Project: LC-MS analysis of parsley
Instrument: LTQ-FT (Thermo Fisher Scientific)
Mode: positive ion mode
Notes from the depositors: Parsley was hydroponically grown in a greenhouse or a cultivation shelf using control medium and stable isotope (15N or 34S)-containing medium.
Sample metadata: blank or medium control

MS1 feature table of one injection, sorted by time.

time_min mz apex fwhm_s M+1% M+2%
61.22 341.2504 4.1e3 13 - -
61.26 614.3332 1.1e4 9 - -
61.26 502.6393 5.7e3 20 - -
61.30 552.8901 9.9e3 56 - -
61.37 502.6269 6.5e3 56 - -
61.45 1105.7312 4.3e3 34 - -
61.48 614.3101 1.2e4 36 - -
61.48 789.8156 5.3e3 20 - -
61.52 198.1852 5.5e3 125 - -
61.56 502.6126 4.6e3 38 - -
61.59 502.6307 4.8e3 11 - -
61.63 691.1037 8.2e3 9 - -
61.63 789.8250 5.3e3 36 - -
61.67 1382.1434 4.7e3 27 - -
61.71 691.0947 1.0e4 36 - -
61.71 394.9162 4.7e3 45 - -
61.74 552.8739 8.9e3 31 - -
61.93 1382.1879 4.5e3 13 - -
61.93 1105.7658 4.1e3 11 - -
61.97 614.3292 1.1e4 20 - -
61.97 552.8980 9.6e3 22 - -
61.97 691.1174 9.0e3 27 - -
61.97 502.6356 6.7e3 29 - -
61.97 789.8444 5.4e3 22 - -
62.04 502.6432 4.0e3 27 - -
62.15 391.2839 4.5e3 47 - -
62.15 394.9303 4.4e3 7 - -
62.19 614.3390 8.2e3 38 - -
62.23 552.9068 7.9e3 35 - -
62.23 341.2503 4.7e3 62 - -
62.26 614.3486 1.2e4 18 - -
62.26 368.6155 4.3e3 16 - -
62.26 921.5073 4.3e3 24 - -
62.30 502.6518 7.5e3 13 - -
62.37 552.8835 1.1e4 13 - -
62.37 691.1051 9.9e3 11 - -
62.37 244.1906 5.7e3 15 - -
62.37 227.9827 4.0e3 29 - -
62.41 226.1801 4.2e3 20 - -
62.41 394.9230 4.0e3 22 - -
62.48 614.3310 1.1e4 9 - -
62.48 552.8961 1.0e4 18 - -
62.48 502.6376 6.1e3 24 - -
62.52 343.2659 4.0e3 35 - -
62.59 502.6228 5.0e3 13 - -
62.63 789.8217 5.5e3 22 - -
62.74 614.3401 1.1e4 7 - -
62.74 552.9082 8.8e3 7 - -
62.74 691.1295 8.5e3 16 - -
62.78 552.8706 7.0e3 13 - -
62.78 691.0826 6.6e3 11 - -
62.78 249.2059 4.1e3 25 - -
62.82 614.3020 9.1e3 9 - -
62.82 502.6134 5.1e3 9 - -
62.85 341.2504 6.1e3 44 - -
62.93 789.8165 5.4e3 22 - -
62.96 502.6181 7.1e3 18 - -
62.96 394.9165 5.1e3 20 - -
62.96 1382.1354 4.8e3 31 - -
62.96 1105.7222 4.8e3 22 - -
63.04 614.3036 1.0e4 13 - -
63.04 327.2711 4.6e3 22 - -
63.04 391.2840 4.0e3 20 - -
63.08 691.1101 9.3e3 38 - -
63.08 1382.1748 4.8e3 49 - -
63.08 394.9277 4.0e3 25 - -
63.11 614.3215 1.1e4 27 - -
63.11 552.8929 9.7e3 18 - -
63.11 502.6325 6.4e3 18 - -
63.11 1105.7533 4.6e3 33 - -
63.15 552.8584 5.1e3 11 - -
63.15 614.2861 5.0e3 22 - -
63.19 552.9025 5.7e3 38 - -
63.30 502.6265 6.5e3 40 - -
63.41 502.6213 6.3e3 25 - -
63.41 343.2660 4.0e3 25 - -
63.45 198.1850 5.2e3 25 - -
63.45 391.2839 4.5e3 42 - -
63.60 552.8626 5.4e3 18 - -
63.64 691.0763 5.3e3 13 - -
63.64 502.6071 4.1e3 11 - -
63.67 552.8781 9.4e3 27 - -
63.67 691.0917 9.1e3 25 - -
63.67 341.2504 7.1e3 65 - -
63.71 614.3088 1.1e4 36 - -
63.71 460.7306 4.4e3 15 - -
63.75 552.8834 9.9e3 18 - -
63.75 691.0988 9.6e3 15 - -
63.75 1382.1326 5.3e3 18 - -
63.75 1105.7271 4.9e3 20 - -
63.75 394.9182 4.6e3 33 - -
63.75 460.7357 4.1e3 11 - -
63.78 614.2968 1.2e4 20 - -
63.78 552.8688 1.1e4 20 - -
63.78 502.6149 6.9e3 18 - -
63.89 324.2068 1.3e4 56 23 -
63.89 614.3228 1.0e4 42 - -
63.89 552.8916 8.6e3 29 - -
63.89 691.1095 8.5e3 31 - -
63.93 502.6302 6.1e3 29 - -
